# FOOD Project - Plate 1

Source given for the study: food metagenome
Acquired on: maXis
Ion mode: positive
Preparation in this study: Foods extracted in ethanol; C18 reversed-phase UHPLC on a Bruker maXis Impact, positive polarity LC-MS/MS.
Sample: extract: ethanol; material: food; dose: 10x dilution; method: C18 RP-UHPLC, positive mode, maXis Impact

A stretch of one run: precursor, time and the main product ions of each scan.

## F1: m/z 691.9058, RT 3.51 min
662.408 [49]
647.903 [31]
647.400 [78]
646.900 [100]
583.013 [36]
582.679 [37]
550.323 [36]
549.990 [67]
549.656 [67]
519.323 [49]
355.167 [44]
322.192 [31]
226.122 [48]
86.098 [37]

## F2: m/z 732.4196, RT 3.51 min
728.424 [66]
727.924 [80]
662.408 [94]
637.032 [78]
636.697 [71]
604.343 [56]
604.010 [86]
603.674 [100]
548.363 [48]
435.278 [54]
355.167 [96]
322.192 [56]
226.123 [86]
86.098 [54]

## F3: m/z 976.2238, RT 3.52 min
976.227 [100]
970.892 [9]
970.563 [12]
970.224 [16]
969.889 [11]
964.553 [9]
964.217 [8]
958.549 [6]
958.218 [8]
922.542 [6]
922.206 [7]
921.872 [5]
728.429 [6]
727.927 [8]

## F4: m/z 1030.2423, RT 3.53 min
1030.245 [100]
1025.245 [12]
1024.917 [11]
1024.578 [24]
1024.240 [24]
1023.906 [17]
1018.908 [10]
1018.572 [15]
1018.235 [14]
1017.912 [9]
976.234 [12]
922.537 [11]
922.203 [14]
921.873 [9]

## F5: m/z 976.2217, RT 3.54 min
976.225 [100]
970.890 [9]
970.556 [11]
970.221 [13]
969.887 [8]
964.557 [8]
964.218 [7]
963.883 [6]
958.547 [6]
958.210 [8]
922.541 [5]
922.210 [7]
728.427 [7]
727.924 [8]

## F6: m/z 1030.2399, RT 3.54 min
1030.243 [100]
1024.905 [10]
1024.575 [22]
1024.236 [27]
1023.910 [13]
1018.566 [17]
1018.227 [11]
1012.561 [13]
1012.222 [10]
976.226 [9]
922.873 [11]
922.552 [9]
922.211 [13]
921.873 [11]

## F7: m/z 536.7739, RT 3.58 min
529.270 [5]
528.774 [22]
528.271 [58]
527.769 [100]
415.344 [8]
414.339 [24]
235.122 [6]
145.051 [9]
136.078 [8]
129.103 [7]
112.077 [16]
97.029 [7]
86.097 [5]
85.030 [5]

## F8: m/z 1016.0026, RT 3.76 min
1016.002 [100]
1013.528 [8]
984.508 [8]
984.010 [11]
983.511 [9]
853.908 [9]
535.325 [8]
415.235 [20]
354.175 [19]
325.190 [16]
212.103 [15]
211.146 [16]
183.150 [14]
129.103 [10]

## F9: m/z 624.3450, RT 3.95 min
622.030 [100]
558.019 [3]
540.007 [10]
477.989 [4]
475.995 [2]
201.124 [5]

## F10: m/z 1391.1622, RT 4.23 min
1391.158 [66]
1382.164 [23]
1381.658 [16]
1364.647 [25]
1364.144 [40]
1363.644 [18]
826.371 [16]
719.339 [18]
718.341 [35]
605.266 [18]
416.238 [28]
415.235 [100]
354.177 [18]
211.144 [22]

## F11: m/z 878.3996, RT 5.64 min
593.264 [2]
327.140 [2]
326.137 [13]
309.130 [18]
308.127 [100]

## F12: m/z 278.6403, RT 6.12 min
216.978 [35]
198.966 [34]
184.074 [100]
180.958 [18]
172.950 [15]
163.016 [16]
154.943 [21]
149.012 [22]
136.931 [13]
131.002 [16]
125.000 [38]
112.991 [14]
104.108 [48]
86.097 [20]

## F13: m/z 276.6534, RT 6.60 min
228.979 [23]
216.979 [38]
198.968 [21]
190.963 [17]
184.073 [100]
180.958 [25]
172.952 [19]
154.941 [37]
149.013 [23]
136.932 [19]
124.999 [24]
112.991 [33]
104.108 [61]
86.097 [24]

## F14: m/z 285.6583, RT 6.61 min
228.979 [19]
216.981 [34]
198.969 [23]
190.965 [17]
184.075 [100]
180.959 [18]
172.953 [21]
154.942 [22]
149.012 [22]
136.932 [23]
131.002 [25]
125.000 [11]
104.107 [42]
86.098 [14]

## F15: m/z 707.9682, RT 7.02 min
701.392 [24]
614.348 [18]
613.347 [28]
188.104 [29]
184.071 [62]
177.113 [56]
166.090 [26]
144.076 [24]
134.088 [18]
133.086 [100]
131.073 [27]
89.061 [55]
87.046 [13]

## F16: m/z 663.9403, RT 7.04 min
657.362 [20]
627.353 [11]
622.028 [12]
613.339 [15]
569.312 [19]
525.296 [19]
283.179 [10]
188.106 [15]
184.073 [21]
177.113 [28]
144.078 [12]
134.090 [10]
133.086 [100]
89.060 [36]

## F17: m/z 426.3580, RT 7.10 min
426.359 [100]
384.213 [7]
383.205 [48]
367.289 [11]
367.236 [4]
309.282 [8]
144.103 [17]
85.029 [70]

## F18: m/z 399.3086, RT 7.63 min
399.308 [100]
379.313 [3]
338.209 [4]
337.206 [24]
329.196 [4]
319.194 [4]
215.994 [3]
163.017 [7]
125.001 [4]

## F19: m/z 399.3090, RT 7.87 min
399.309 [100]
379.307 [4]
355.217 [4]
343.201 [2]
339.206 [3]
338.211 [7]
337.203 [21]
329.200 [4]
319.192 [4]
311.189 [4]
184.073 [5]
172.947 [3]
163.015 [4]
125.001 [3]

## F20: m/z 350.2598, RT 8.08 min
331.216 [8]
313.210 [6]
265.272 [10]
264.270 [68]
256.266 [7]
223.046 [5]
184.073 [100]
149.012 [5]
130.999 [7]
125.000 [19]
86.098 [6]
81.070 [5]

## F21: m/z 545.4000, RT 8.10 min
545.403 [100]
380.272 [2]
371.762 [2]
371.267 [6]
229.145 [2]
184.077 [5]
133.090 [2]

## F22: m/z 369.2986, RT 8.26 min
369.297 [100]
362.761 [3]
264.269 [5]
258.036 [4]
216.979 [14]

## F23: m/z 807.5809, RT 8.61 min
807.580 [100]
805.556 [15]
804.551 [23]
747.489 [7]
746.483 [9]
745.478 [14]
623.499 [6]
622.487 [8]
621.486 [19]
600.505 [3]
599.505 [8]
185.077 [4]
184.073 [75]
146.982 [26]

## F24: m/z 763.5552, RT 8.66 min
763.555 [100]
760.579 [2]
760.487 [2]
627.534 [2]
626.526 [5]
625.519 [16]
623.503 [3]
601.514 [2]
575.502 [2]
339.291 [4]
186.078 [3]
185.076 [4]
184.074 [52]
164.008 [5]

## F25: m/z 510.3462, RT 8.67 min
510.346 [100]
421.242 [3]
377.214 [4]
334.192 [5]
333.189 [15]
289.165 [7]
133.085 [3]
117.088 [3]
89.059 [3]

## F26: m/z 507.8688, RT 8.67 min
421.241 [47]
415.272 [35]
381.326 [42]
377.215 [45]
333.193 [100]
289.166 [96]
177.115 [42]
89.061 [49]

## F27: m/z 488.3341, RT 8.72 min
488.334 [100]
486.386 [5]
485.354 [11]
388.319 [8]
369.205 [5]
171.011 [5]
140.067 [10]
94.012 [5]

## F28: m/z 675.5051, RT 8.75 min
675.501 [100]
673.428 [1]
533.492 [3]
364.262 [4]
312.261 [6]
311.258 [28]
285.242 [2]
280.268 [2]
279.269 [4]
266.282 [2]
237.224 [1]
184.073 [2]
155.012 [1]
95.086 [2]

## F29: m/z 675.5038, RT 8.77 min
675.503 [100]
673.433 [2]
534.492 [1]
533.497 [2]
364.263 [3]
313.269 [1]
312.263 [5]
311.259 [22]
280.271 [1]
279.270 [2]
266.284 [1]
155.013 [1]
135.118 [1]
95.086 [1]

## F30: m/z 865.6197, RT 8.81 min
865.623 [100]
863.603 [1]
862.672 [1]
804.563 [1]
561.526 [1]
257.249 [1]
184.075 [1]
169.197 [1]
89.060 [1]
85.102 [1]

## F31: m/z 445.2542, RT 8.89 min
445.255 [16]
443.363 [4]
442.355 [10]
375.239 [3]
374.235 [23]
373.234 [100]
302.216 [8]
301.211 [47]
158.119 [4]

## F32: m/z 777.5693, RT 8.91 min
777.570 [100]
719.465 [2]
635.542 [2]
595.467 [2]
390.279 [3]
388.294 [3]
387.290 [14]
385.274 [2]
361.274 [2]
185.077 [2]
184.073 [77]
146.982 [3]

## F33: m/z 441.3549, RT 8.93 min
441.356 [100]
439.508 [7]
438.505 [14]
373.231 [1]
184.073 [1]

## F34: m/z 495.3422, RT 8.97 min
495.339 [100]
493.348 [8]
433.243 [4]
424.276 [17]
423.272 [46]
377.217 [5]
333.186 [4]
313.201 [5]
184.074 [8]

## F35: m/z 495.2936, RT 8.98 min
495.293 [100]
425.278 [1]
424.276 [4]
423.273 [14]
184.074 [1]

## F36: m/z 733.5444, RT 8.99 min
733.544 [98]
185.077 [8]
184.074 [100]

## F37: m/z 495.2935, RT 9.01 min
495.293 [100]
425.284 [1]
424.274 [4]
423.273 [16]
257.061 [1]

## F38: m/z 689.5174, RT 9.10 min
689.518 [100]
687.928 [1]
687.470 [2]
687.398 [1]
686.953 [3]
686.448 [4]
548.537 [1]
530.532 [1]
264.271 [1]
184.072 [4]

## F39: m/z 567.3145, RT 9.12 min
567.314 [100]
497.301 [1]
496.297 [8]
495.293 [27]
424.276 [1]
423.270 [4]
329.085 [1]
311.298 [1]
239.053 [1]

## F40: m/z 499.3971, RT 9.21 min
499.397 [100]
389.214 [2]
333.188 [4]
184.073 [2]
177.111 [1]

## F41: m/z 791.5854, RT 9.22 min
791.586 [100]
788.542 [1]
737.465 [1]
731.500 [4]
653.549 [3]
652.537 [4]
651.539 [10]
185.077 [3]
184.074 [65]
146.983 [3]
86.096 [2]

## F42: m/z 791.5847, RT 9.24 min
791.587 [76]
731.506 [5]
653.545 [5]
652.536 [5]
651.535 [21]
504.344 [3]
502.327 [4]
478.331 [2]
185.079 [7]
184.073 [100]
164.010 [3]
162.957 [2]
146.982 [5]
86.097 [4]

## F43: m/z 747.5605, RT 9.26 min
747.560 [100]
705.480 [2]
611.537 [2]
609.524 [4]
603.525 [4]
388.294 [6]
387.289 [28]
364.260 [6]
361.273 [5]
279.268 [5]
266.287 [2]
185.076 [3]
184.074 [34]
164.009 [2]

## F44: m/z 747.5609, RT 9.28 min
747.560 [100]
745.593 [2]
744.596 [3]
705.481 [3]
609.521 [3]
603.526 [3]
388.294 [5]
387.290 [27]
364.263 [4]
361.274 [5]
279.269 [3]
185.076 [4]
184.074 [41]
164.008 [2]

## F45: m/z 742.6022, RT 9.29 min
603.529 [4]
602.522 [13]
601.518 [30]
313.276 [3]
301.274 [6]
213.221 [4]
185.077 [6]
184.073 [100]
169.197 [4]
85.100 [2]

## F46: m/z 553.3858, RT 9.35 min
553.384 [100]
551.637 [11]
550.628 [28]
378.215 [4]
377.215 [11]
333.188 [8]
97.100 [4]

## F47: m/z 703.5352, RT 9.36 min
703.534 [100]
560.516 [2]
559.511 [2]
364.261 [5]
339.289 [6]
338.277 [10]
337.274 [36]
311.258 [2]
279.270 [5]
266.283 [3]
185.076 [2]
184.074 [54]
135.117 [2]
95.085 [2]

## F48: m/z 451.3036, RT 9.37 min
451.304 [100]
379.281 [4]

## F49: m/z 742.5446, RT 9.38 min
603.530 [3]
602.525 [10]
601.520 [24]
185.078 [5]
184.074 [100]

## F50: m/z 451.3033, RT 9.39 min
451.303 [100]
379.280 [4]

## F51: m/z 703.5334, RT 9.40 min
703.533 [100]
561.525 [3]
560.514 [3]
559.509 [5]
364.263 [12]
339.287 [12]
338.276 [13]
337.274 [53]
279.270 [9]
266.284 [4]
263.237 [3]
185.075 [5]
184.074 [78]
95.086 [3]

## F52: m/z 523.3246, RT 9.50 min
523.324 [100]
452.308 [3]
451.304 [17]
381.332 [1]
184.073 [8]

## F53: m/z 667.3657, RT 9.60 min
667.367 [100]
597.354 [2]
596.345 [9]
595.346 [28]
595.230 [1]
524.326 [1]
523.325 [6]
401.107 [2]
383.093 [1]
267.269 [1]
239.051 [1]

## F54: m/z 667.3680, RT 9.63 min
667.367 [100]
597.351 [2]
596.351 [12]
595.345 [27]
595.272 [2]
523.326 [5]
401.109 [2]
311.307 [1]
283.265 [1]
268.278 [1]

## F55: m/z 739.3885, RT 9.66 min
739.388 [100]
737.506 [2]
736.577 [2]
669.364 [2]
668.377 [5]
667.367 [16]
602.523 [2]
601.519 [9]
595.343 [3]
473.133 [2]
186.074 [2]
185.077 [7]
184.074 [53]
125.000 [3]

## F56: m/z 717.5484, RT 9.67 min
717.548 [100]
578.526 [2]
577.517 [6]
576.502 [3]
575.503 [7]
339.292 [1]
337.276 [3]
267.268 [4]
263.235 [1]
239.239 [1]
217.071 [1]
185.079 [2]
184.074 [46]

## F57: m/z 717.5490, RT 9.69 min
717.549 [100]
679.457 [2]
579.530 [2]
578.522 [7]
577.518 [16]
576.507 [3]
575.505 [8]
339.288 [2]
337.276 [6]
293.279 [1]
282.283 [1]
267.274 [2]
185.078 [4]
184.074 [38]

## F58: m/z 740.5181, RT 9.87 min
740.523 [35]
738.535 [17]
698.484 [11]
697.481 [19]
679.469 [15]
604.539 [15]
603.537 [100]
601.515 [16]
600.503 [17]
599.502 [31]
577.519 [28]
184.074 [45]
164.008 [52]
120.966 [15]

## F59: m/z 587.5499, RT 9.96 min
587.549 [100]
585.399 [1]

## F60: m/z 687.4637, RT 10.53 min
687.463 [100]
685.459 [7]
684.473 [5]

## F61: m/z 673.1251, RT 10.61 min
673.122 [100]
621.424 [6]
563.375 [5]
533.856 [5]
409.262 [6]
389.250 [6]
87.047 [5]

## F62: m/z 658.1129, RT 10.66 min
658.111 [100]
593.401 [6]

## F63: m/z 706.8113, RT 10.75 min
706.809 [100]
554.370 [6]
505.337 [7]
468.798 [6]
449.269 [7]
447.284 [6]
409.270 [13]

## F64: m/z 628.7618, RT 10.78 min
628.759 [100]
447.291 [8]

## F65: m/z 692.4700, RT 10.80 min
692.470 [100]
467.808 [5]
447.293 [6]
380.242 [7]
117.093 [6]

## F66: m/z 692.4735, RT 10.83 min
692.473 [100]
637.414 [4]
388.244 [5]
233.174 [5]
99.080 [5]

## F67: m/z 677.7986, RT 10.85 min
677.792 [100]
675.460 [6]
675.190 [17]
674.949 [6]
512.352 [5]

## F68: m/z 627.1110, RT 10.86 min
624.027 [86]
505.335 [100]
447.292 [97]
409.272 [63]
175.135 [54]
117.093 [59]
99.080 [45]

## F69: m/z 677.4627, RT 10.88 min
677.462 [100]
675.440 [7]
675.185 [7]
674.939 [6]
117.090 [5]

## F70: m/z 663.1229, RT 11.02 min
663.123 [100]
496.327 [6]
313.203 [6]

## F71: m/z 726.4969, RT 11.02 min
726.493 [100]
724.497 [6]
724.245 [9]
724.000 [13]
723.502 [9]
723.224 [7]
679.482 [6]
623.387 [6]
584.886 [6]
505.332 [7]
467.304 [5]
410.254 [5]
409.269 [6]
158.095 [5]

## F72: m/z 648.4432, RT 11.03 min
648.443 [100]
563.389 [6]
496.338 [6]
447.295 [6]
371.238 [10]

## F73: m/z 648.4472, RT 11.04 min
648.443 [100]
563.376 [4]
525.359 [4]
506.332 [4]
505.330 [4]
496.319 [4]
447.298 [5]
389.244 [3]
331.207 [4]
313.208 [3]

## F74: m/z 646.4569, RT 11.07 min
621.415 [100]
563.370 [98]
525.368 [68]
505.328 [67]
487.321 [70]
467.305 [90]
447.292 [77]
380.751 [92]
351.224 [96]
331.216 [68]
157.104 [91]

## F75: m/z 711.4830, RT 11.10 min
711.482 [100]
709.728 [6]
708.655 [4]
475.307 [4]
447.300 [5]
347.198 [4]
117.092 [5]
87.045 [4]

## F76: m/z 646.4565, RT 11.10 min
646.452 [52]
621.413 [45]
563.381 [100]
503.322 [52]
467.813 [45]
447.292 [42]
438.283 [67]
380.246 [47]
331.210 [42]
175.133 [63]

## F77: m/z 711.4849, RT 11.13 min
711.484 [100]
709.737 [8]
709.497 [10]
708.218 [8]
679.461 [6]
409.267 [7]
380.249 [8]
273.188 [8]

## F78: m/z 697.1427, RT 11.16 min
697.143 [100]
679.448 [5]
424.280 [3]

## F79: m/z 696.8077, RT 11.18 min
697.144 [100]
697.064 [7]
696.931 [5]
696.807 [97]

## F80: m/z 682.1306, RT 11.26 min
682.130 [100]
679.453 [11]
679.198 [8]
678.947 [7]
678.736 [5]
678.686 [8]
438.281 [6]
117.090 [5]

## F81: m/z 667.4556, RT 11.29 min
667.455 [100]
505.328 [11]
467.308 [8]
409.266 [7]

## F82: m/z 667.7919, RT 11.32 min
667.788 [100]
665.424 [4]
664.425 [7]
631.103 [5]
621.418 [4]
505.342 [5]
496.830 [4]
409.256 [4]
389.247 [4]
380.242 [4]
371.242 [4]

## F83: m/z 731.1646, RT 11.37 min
731.167 [100]
438.286 [5]
380.254 [5]
233.173 [6]

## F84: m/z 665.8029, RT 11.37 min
563.379 [61]
554.380 [50]
505.343 [53]
503.320 [56]
467.303 [57]
447.293 [89]
438.293 [52]
389.249 [57]
157.103 [61]
117.091 [100]
87.044 [54]

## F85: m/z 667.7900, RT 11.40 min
667.789 [100]
621.415 [3]
583.905 [2]
563.367 [5]
505.333 [4]
496.329 [3]
438.779 [2]
438.287 [4]
389.254 [2]
380.244 [2]
351.229 [2]
233.175 [2]

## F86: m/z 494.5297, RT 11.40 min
494.533 [100]
492.548 [17]
242.248 [5]
135.002 [4]

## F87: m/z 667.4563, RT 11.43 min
667.456 [100]
664.430 [3]
641.446 [3]
621.410 [3]
608.388 [3]
505.337 [5]
447.291 [3]
438.289 [3]
409.770 [4]
409.264 [3]
389.254 [3]
351.224 [3]
313.202 [3]
117.092 [4]

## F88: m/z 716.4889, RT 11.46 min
716.490 [100]
714.983 [5]
679.455 [7]
525.350 [5]
453.292 [7]
424.268 [5]

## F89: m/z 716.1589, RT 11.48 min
716.155 [100]
186.126 [6]
117.092 [5]

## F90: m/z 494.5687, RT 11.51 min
494.565 [100]
492.552 [12]
270.318 [5]

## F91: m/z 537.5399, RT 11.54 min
537.535 [3]
300.315 [4]
299.306 [21]
284.293 [2]
283.284 [20]
282.280 [100]
281.295 [13]
264.269 [10]
252.272 [2]
129.988 [3]
